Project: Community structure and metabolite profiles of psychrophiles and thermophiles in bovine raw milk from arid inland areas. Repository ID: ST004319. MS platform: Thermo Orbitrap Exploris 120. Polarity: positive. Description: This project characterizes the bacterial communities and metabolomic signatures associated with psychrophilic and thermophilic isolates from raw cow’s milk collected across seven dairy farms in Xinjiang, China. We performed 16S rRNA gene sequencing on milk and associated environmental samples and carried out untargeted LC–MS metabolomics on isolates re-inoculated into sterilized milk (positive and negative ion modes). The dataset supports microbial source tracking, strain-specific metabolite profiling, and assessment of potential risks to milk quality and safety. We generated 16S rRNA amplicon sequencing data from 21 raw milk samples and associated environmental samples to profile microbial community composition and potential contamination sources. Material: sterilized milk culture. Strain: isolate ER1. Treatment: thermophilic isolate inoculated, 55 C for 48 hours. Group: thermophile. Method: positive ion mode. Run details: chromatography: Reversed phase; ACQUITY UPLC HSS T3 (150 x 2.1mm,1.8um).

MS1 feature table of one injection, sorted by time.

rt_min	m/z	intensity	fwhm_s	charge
5.43	346.332	1.4e5	3	1
5.43	269.211	7.4e4	7	-
5.43	149.956	5.9e4	3	-
5.43	303.884	4.4e4	2	-
5.44	531.258	5.6e4	3	-
5.44	312.486	4.1e4	7	-
5.44	509.276	2.4e5	3	1
5.44	480.244	2.4e5	2	1
5.44	321.919	1.7e5	5	3
5.44	463.217	9.9e4	2	1
5.44	481.874	7.5e4	5	-
5.44	220.146	6.8e4	3	-
5.44	394.287	4.6e4	3	-
5.44	221.154	3.9e4	3	-
5.44	237.233	3.8e4	2	-
5.44	334.248	3.7e4	9	-
5.45	330.300	1.8e5	2	1
5.45	238.156	9.6e4	3	-
5.45	508.275	7.4e4	2	-
5.45	442.784	3.4e4	2	-
5.45	554.235	1.5e5	3	-
5.46	441.135	4.4e4	2	-
5.46	321.585	2.6e5	9	-
5.46	576.216	8.1e4	3	-
5.46	244.191	6.4e4	10	-
5.46	352.000	6.0e4	2	-
5.46	482.375	3.9e4	8	-
5.47	555.238	5.2e4	3	-
5.47	219.138	3.5e4	7	-
5.47	405.832	3.5e4	1	-
5.47	645.476	5.9e4	7	-
5.47	266.173	4.4e4	4	-
5.47	224.063	8.3e4	2	-
5.47	355.137	5.1e4	8	-
5.47	419.337	4.0e4	2	-
5.47	422.286	3.8e4	7	3
5.48	101.011	3.6e4	8	-
5.48	181.122	7.5e4	4	-
5.48	403.294	6.9e4	2	-
5.48	424.322	6.0e4	2	-
